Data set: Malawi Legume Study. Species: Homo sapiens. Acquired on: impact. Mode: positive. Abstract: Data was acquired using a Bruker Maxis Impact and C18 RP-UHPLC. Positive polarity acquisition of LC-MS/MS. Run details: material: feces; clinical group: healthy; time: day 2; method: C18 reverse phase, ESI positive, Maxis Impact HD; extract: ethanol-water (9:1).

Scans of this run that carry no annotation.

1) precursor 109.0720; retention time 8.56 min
88.0049 7
97.0104 14
109.0757 100

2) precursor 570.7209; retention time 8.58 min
117.0899 13
149.0601 8
175.1287 9
184.8891 11
186.1194 14
197.1199 10
215.1528 20
233.1745 16
236.0477 7
244.1719 16
274.2072 11
282.3001 10
286.2454 7
307.8779 8
317.8846 8
335.7631 10
351.2296 9
359.2088 8
371.2341 9
568.4119 15
569.1680 8
570.7169 100

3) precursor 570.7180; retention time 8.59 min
81.0294 21
99.0831 6
101.0603 8
117.0897 12
133.1013 6
148.9724 7
175.1422 8
186.1218 14
215.1384 12
265.2699 8
267.8441 7
273.1911 10
282.2849 7
292.2263 8
295.8884 7
302.2151 7
331.2254 7
343.1410 8
567.2918 7
568.4338 8
568.5397 8
570.7219 100

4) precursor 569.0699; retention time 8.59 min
90.9764 62
117.0893 48
140.0692 52
184.8898 100
185.1491 55
186.1232 52
215.1310 50
223.1320 47
233.1769 84
273.1845 53
279.1306 48
300.2891 47
336.9218 64
342.7849 84
352.8062 66
428.2500 53
485.3029 48
511.3507 55
533.0696 50
566.8387 52
567.2590 59
567.3397 55

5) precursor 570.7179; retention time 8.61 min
81.0322 11
87.0430 8
149.1328 5
164.9261 5
184.8956 6
186.1241 8
199.0778 4
215.1381 11
234.1737 8
244.1678 10
247.8283 9
263.9745 4
291.2176 6
355.1993 4
385.8495 4
553.4313 5
554.7109 5
568.4110 5
568.5688 14
570.7211 100

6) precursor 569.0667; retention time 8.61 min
81.0323 85
117.0797 37
117.0946 100
155.1093 43
158.9601 49
169.0318 49
175.1323 55
184.8850 84
186.1243 96
186.8540 42
208.0016 40
230.9895 48
232.9894 54
244.1690 43
267.1837 60
294.9423 40
296.9098 40
306.3205 48
352.8131 39
380.2424 45
545.4001 54
567.3613 46

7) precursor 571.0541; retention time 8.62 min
81.0317 15
87.0437 4
99.0799 5
117.0907 16
157.1016 4
175.1329 4
184.8889 5
186.1258 7
226.9543 6
233.0302 4
244.1665 7
273.1884 4
291.2246 4
317.8666 3
371.2071 4
467.7912 3
525.3587 3
567.8820 3
568.5391 3
568.8500 3
569.3265 4
571.0552 100

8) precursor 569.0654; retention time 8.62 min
81.0307 21
99.0421 16
117.0892 30
157.1000 17
184.8915 18
186.1221 100
190.9042 16
203.1077 17
215.1481 62
235.1579 16
244.1703 24
247.8286 18
273.1644 16
273.1870 16
283.2887 22
290.9255 16
302.0121 17
316.9022 18
509.4326 17
563.3733 21
567.2947 26
567.3293 16

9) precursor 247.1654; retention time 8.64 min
124.0859 100
125.0857 13
148.0904 6
247.1676 24

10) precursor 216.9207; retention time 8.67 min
80.9473 100
82.9428 14
90.9780 39
142.0791 19
147.0887 16
161.1049 15
174.1030 11
177.1097 19
199.0914 20
200.0974 13
215.1260 37

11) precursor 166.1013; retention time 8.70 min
84.0457 3
124.0855 65
125.0747 9
148.0840 10
166.0978 100

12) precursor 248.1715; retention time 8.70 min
80.9458 6
124.0867 100
125.0913 15
149.0737 7
165.1121 10
180.0334 4
230.1451 4

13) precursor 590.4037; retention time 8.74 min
82.0329 17
117.0908 18
175.1341 16
184.8871 11
186.1196 13
191.0201 10
216.9209 15
235.9606 12
247.8293 13
267.1862 10
309.3275 11
327.3501 11
329.2072 10
343.1617 14
468.2462 10
479.3221 11
515.6210 13
582.7592 13
587.4588 13
587.5530 100
588.3851 20
588.5490 56

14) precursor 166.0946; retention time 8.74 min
83.0587 4
120.0201 3
124.0864 82
125.0790 6
148.0860 5
166.0983 100

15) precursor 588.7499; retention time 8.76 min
81.0307 95
84.0779 62
117.0911 100
140.9618 36
184.8895 56
185.8913 47
190.0911 42
197.0845 44
204.1533 40
215.1451 44
216.9313 38
226.9517 60
235.9634 39
247.8252 56
255.1609 38
260.9638 48
273.1935 73
301.1566 45
303.1703 58
492.8863 40
563.3795 56
585.4406 44

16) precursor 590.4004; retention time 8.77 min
81.0328 8
99.0799 7
117.0891 7
175.1303 10
184.8874 13
186.1257 10
233.1721 6
274.1958 8
284.8073 11
291.2205 7
311.1898 6
343.1582 7
388.8545 7
467.3119 8
503.3363 6
576.5729 7
587.4633 6
587.5507 71
588.3457 7
588.5502 41
588.8846 7
590.4030 100

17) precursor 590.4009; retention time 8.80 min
81.0290 5
117.0926 11
175.1311 6
184.8869 5
186.1240 9
215.1473 10
233.1683 5
244.1661 10
247.8348 3
267.1840 3
273.1869 6
291.2169 3
313.2010 3
389.2578 6
438.2821 2
576.5788 4
587.4243 3
587.5460 54
588.4222 3
588.5537 29
588.8902 4
590.4022 100

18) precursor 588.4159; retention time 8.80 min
81.0304 47
117.0892 100
157.1052 17
175.1336 47
184.8894 19
186.1221 46
215.1438 17
247.8291 21
248.1631 43
267.1755 14
273.1844 40
302.2078 28
357.8726 13
380.2535 16
391.0008 14
447.2939 14
494.9029 13
505.3254 23
563.3715 22
585.4781 16

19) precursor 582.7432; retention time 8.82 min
81.0292 100
83.0849 56
87.0453 57
111.1173 27
117.0885 85
157.1059 27
158.9682 30
175.0027 28
175.1385 59
184.8877 33
186.1333 48
200.1219 29
235.1630 28
245.2375 27
263.2403 77
273.1913 52
291.2132 43
313.1975 28
360.2257 33
385.8652 37
535.5255 39
579.8991 31

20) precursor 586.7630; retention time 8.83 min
81.0304 100
117.0908 82
118.0951 53
157.1004 36
175.1369 45
184.8863 41
186.1240 97
215.1478 81
233.1752 87
235.1527 41
244.1614 69
245.1913 36
267.1794 54
291.2146 82
306.2007 42
343.8994 37
360.2532 77
389.2527 62
409.7726 42
429.2733 46
583.4604 47
583.8772 42

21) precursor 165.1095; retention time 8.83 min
84.0425 6
107.0525 7
122.0826 4
123.0905 9
124.0874 100
125.0872 12
148.0863 11
149.0727 7
165.1105 33

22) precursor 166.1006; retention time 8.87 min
81.0411 3
84.0440 2
85.0389 4
107.0613 7
124.0863 55
125.0717 9
125.0894 7
148.0893 5
149.0880 3
166.0978 100

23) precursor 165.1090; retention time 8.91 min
107.0582 7
123.0654 4
124.0865 100
125.0673 5
148.0860 18

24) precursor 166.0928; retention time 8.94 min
124.0866 100
125.0712 6
148.0875 7

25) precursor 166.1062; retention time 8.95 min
124.0858 100
125.0727 15
125.0882 17
148.0907 4

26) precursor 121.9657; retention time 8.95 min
80.9563 14
121.9649 100

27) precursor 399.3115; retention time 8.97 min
77.0379 7
80.9497 14
123.0399 4
156.0602 5
161.0188 5
184.8887 26
195.9727 7
208.9090 4
216.9206 5
264.9714 4
284.8099 4
285.8060 7
296.1613 5
303.1089 5
307.7175 10
323.1403 4
325.8840 8
327.1544 5
357.7304 8
397.1694 5
397.2943 6
399.3080 100

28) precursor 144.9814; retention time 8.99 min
121.9652 100
131.9604 19
144.9818 53

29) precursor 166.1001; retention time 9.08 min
107.0599 5
124.0871 94
125.0876 11
166.0975 100

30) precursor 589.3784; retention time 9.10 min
87.0424 6
184.8909 5
216.9215 5
587.4481 6
587.5492 100

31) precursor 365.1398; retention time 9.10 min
90.9765 37
91.0657 9
101.0706 6
148.0187 6
149.0220 4
156.0442 8
158.9585 18
166.0540 8
228.9580 6
252.8772 4
265.1042 4
279.1277 7
279.3013 6
294.2218 6
301.1584 4
305.2950 5
318.9571 5
360.2602 4
363.2628 12
365.1400 100

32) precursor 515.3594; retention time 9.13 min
123.0381 7
128.0741 7
148.0043 7
179.0612 8
184.8890 9
191.0139 8
195.0085 8
216.9308 9
252.8802 8
256.1309 7
263.9529 10
285.8136 7
293.1813 10
323.0364 7
330.9075 7
344.9982 12
378.8226 10
382.1492 7
399.9259 14
441.2073 9
443.2907 7
515.3571 100

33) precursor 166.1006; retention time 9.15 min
84.0439 5
124.0863 69
125.0784 4
166.0975 100

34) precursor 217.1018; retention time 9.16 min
80.9447 11
90.9756 10
132.0796 3
135.0848 3
169.1443 3
171.0952 3
176.0842 4
197.1085 4
217.1050 100

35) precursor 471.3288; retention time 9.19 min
87.9825 13
105.0009 7
142.9977 8
147.0052 11
161.0205 7
195.0996 15
196.0673 8
200.8564 6
200.9557 15
209.0921 8
218.0727 8
278.1311 8
281.1390 9
301.9699 8
327.2905 10
337.1051 14
341.8972 8
343.1893 10
351.1970 7
419.2713 8
469.2826 8
471.3307 100

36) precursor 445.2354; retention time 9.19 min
80.9298 5
80.9479 9
101.0594 5
117.0921 5
123.0404 6
158.9622 6
175.0271 5
177.0811 5
190.0222 8
191.0204 6
205.1282 5
265.1129 5
330.1871 5
332.9586 6
341.1851 5
399.2346 8
399.9182 6
441.3368 6
442.3565 6
443.2332 5
443.3329 95
445.2407 100

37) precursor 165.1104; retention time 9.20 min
107.0601 6
124.0872 100
147.0934 6
148.0868 11
165.1138 46

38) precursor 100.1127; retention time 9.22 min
82.0637 25
83.0850 18
100.1096 100

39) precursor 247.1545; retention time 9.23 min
107.0608 4
124.0364 4
124.0869 100
125.0951 21
133.0807 5
146.0717 8
148.0857 7
163.0597 5
189.1145 7
206.1349 4
230.1358 6
245.0981 6

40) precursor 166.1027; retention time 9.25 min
84.0445 10
107.0596 5
124.0865 100
125.0705 12

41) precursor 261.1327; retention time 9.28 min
87.9761 5
90.9745 8
125.0338 8
126.0240 10
133.0645 5
140.0702 5
159.0365 10
159.0584 9
175.1237 4
180.1079 5
192.0122 5
195.0824 5
220.1741 4
221.9961 7
243.1353 5
261.1314 100

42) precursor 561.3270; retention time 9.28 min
82.9456 15
90.9769 30
106.0235 9
123.0803 9
157.9850 12
158.9617 20
183.1415 11
199.0707 12
226.9498 50
235.9640 11
272.9791 13
295.9004 10
326.8718 13
327.3528 11
422.9019 11
429.3334 9
515.3156 14
558.4890 9
559.3744 73
559.4535 11
559.5146 81
561.3234 100

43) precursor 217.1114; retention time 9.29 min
80.9454 100
82.9451 26
90.9759 54
123.1169 20
124.0882 17
133.0896 23
135.0880 30
147.0906 42
148.9824 24
158.0876 27
178.0308 20
200.1287 27
215.1219 21

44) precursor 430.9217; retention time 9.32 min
80.9483 8
87.9775 10
140.0793 8
147.9337 7
158.9637 30
184.8916 10
185.1824 7
191.9706 8
196.0623 10
221.1083 8
226.9245 18
226.9516 100
297.1639 8
360.9734 9
362.9254 8
364.9643 7
365.1372 8
428.3076 19
429.1219 8
429.2187 14
429.2812 57
429.3223 47

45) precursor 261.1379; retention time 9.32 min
87.9733 45
90.9749 34
126.0272 100
138.1027 53
145.0981 47
148.0280 34
177.1063 55
191.0188 42
201.1142 32
220.1071 57
220.1716 72
228.1337 32

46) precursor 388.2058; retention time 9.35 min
82.9444 61
87.9745 45
145.0850 66
148.9405 50
164.1450 63
166.0566 63
168.0341 55
206.0457 47
218.9262 42
253.9257 63
255.1151 55
260.9568 50
289.1113 55
320.8637 100
335.1948 58
341.1898 100
371.0731 90
371.2486 45
386.1611 47
386.2502 74
386.3180 53

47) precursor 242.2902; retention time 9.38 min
106.9514 87
107.9628 68
152.9697 68
169.0775 68
177.0145 97
179.9717 61
184.8902 68
195.9656 100
213.9829 58
227.1118 61

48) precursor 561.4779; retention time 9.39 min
88.0480 2
140.0675 2
158.9613 9
191.0159 5
226.9505 6
246.2226 3
259.9433 2
263.2461 3
281.3012 3
282.2718 2
295.9119 3
310.3126 4
322.9726 3
514.8734 3
515.3228 4
516.3307 4
545.4021 2
558.4101 3
559.3853 33
559.5140 26
559.8734 5
561.4857 100

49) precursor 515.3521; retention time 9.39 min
123.0442 15
152.9657 7
155.0672 10
190.1317 7
195.9684 33
216.9247 12
228.2352 9
235.9561 7
263.9539 7
304.3130 7
309.1373 14
327.8842 8
331.9460 19
349.2067 7
399.9365 11
494.4659 7
494.4957 12
495.4966 11
512.4961 17
513.3290 10
513.5125 20
515.3552 100

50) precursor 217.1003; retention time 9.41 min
80.9464 100
82.9448 57
90.9764 57
107.0567 15
117.9765 15
133.0755 20
138.0647 18
147.0820 16
157.0082 14
174.1036 14
174.9937 12
176.1210 26
177.0802 13

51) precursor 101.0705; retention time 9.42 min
83.0849 12
101.0701 100

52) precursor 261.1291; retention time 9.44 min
90.9822 19
125.0334 9
126.0257 10
132.9840 8
136.0466 5
158.9723 7
162.9928 8
164.1089 8
190.9814 6
192.9073 8
202.1358 7
203.1351 6
218.1765 8
261.1310 100

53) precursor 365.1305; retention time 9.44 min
89.0626 4
90.9758 42
151.0358 6
152.0994 4
158.9630 38
169.0340 6
203.1753 6
218.9227 6
221.1156 4
226.9533 37
227.9569 4
248.9870 6
252.8747 5
273.2621 5
291.1584 7
296.9938 5
307.1257 5
319.1263 6
329.1608 6
362.2360 5
363.1767 10
365.1344 100

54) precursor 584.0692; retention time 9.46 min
163.1160 21
182.0300 18
194.9352 23
195.9655 26
200.1250 20
206.1368 18
217.9484 18
263.9547 45
276.0450 17
282.2784 29
372.1074 18
410.2325 27
414.9520 17
467.9142 17
496.2865 18
525.2704 21
553.9491 18
581.4407 21
582.2709 20
582.3209 27
582.3601 100
584.0756 81

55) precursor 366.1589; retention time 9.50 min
80.9496 62
90.9792 42
95.0708 44
116.0742 76
124.9322 42
168.0732 40
191.0692 42
203.1786 98
223.0939 52
233.0159 52
237.1074 100
247.1983 44
253.1457 44
259.2542 44
264.1103 74
265.1355 62
277.1475 50
285.0584 58
293.1652 46
297.1334 62
307.1615 84
321.1733 44

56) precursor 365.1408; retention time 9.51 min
90.9765 75
124.1194 19
154.9947 23
158.9633 100
173.1507 15
193.0624 14
198.9893 23
209.0822 12
215.1259 15
226.9499 39
229.0241 18
239.0599 17
241.0362 14
277.1413 17
309.1292 14
311.1862 19
317.0932 15
321.1103 19
322.1273 19
335.9732 23
362.9759 17
363.1804 55

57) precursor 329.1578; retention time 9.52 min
90.9764 46
108.9916 8
123.0424 11
140.0518 5
149.0635 12
158.9646 26
159.9772 9
160.9691 9
165.1162 13
166.0937 9
177.0858 5
181.0857 5
183.0376 5
207.1266 16
208.1289 7
251.1595 5
253.1359 6
263.9518 7
269.0676 5
275.9806 6
283.0419 5
329.1564 100

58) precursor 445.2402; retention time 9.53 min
101.0690 9
121.0972 7
152.9664 7
159.0198 9
183.0613 6
185.8911 9
195.9785 9
208.8896 6
226.9525 10
263.9513 10
285.1127 7
315.1011 7
316.1286 6
329.1654 9
343.1588 6
399.2281 8
400.0538 7
441.1530 7
443.1491 8
443.2520 9
443.2888 12
443.3344 100

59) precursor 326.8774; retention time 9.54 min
80.0219 6
86.9831 4
87.9760 5
90.9757 100
100.0449 6
104.0063 5
105.0097 8
108.9856 6
124.0872 4
140.0981 4
155.9662 6
158.9634 52
161.0925 6
183.0642 4
190.0232 8
190.9671 7
191.0097 5
213.9812 5
255.1692 9
306.1523 6
325.2210 6
325.2759 8

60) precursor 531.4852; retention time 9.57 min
90.9752 6
123.0459 4
158.9635 6
190.9013 6
195.9738 8
213.9808 6
226.9545 51
235.9682 4
291.2135 5
294.1514 4
326.0003 4
326.9963 6
362.9226 8
386.9579 5
394.9808 5
402.3605 4
429.1805 5
436.9330 7
485.3036 4
529.3622 6
529.3961 7
531.4846 100
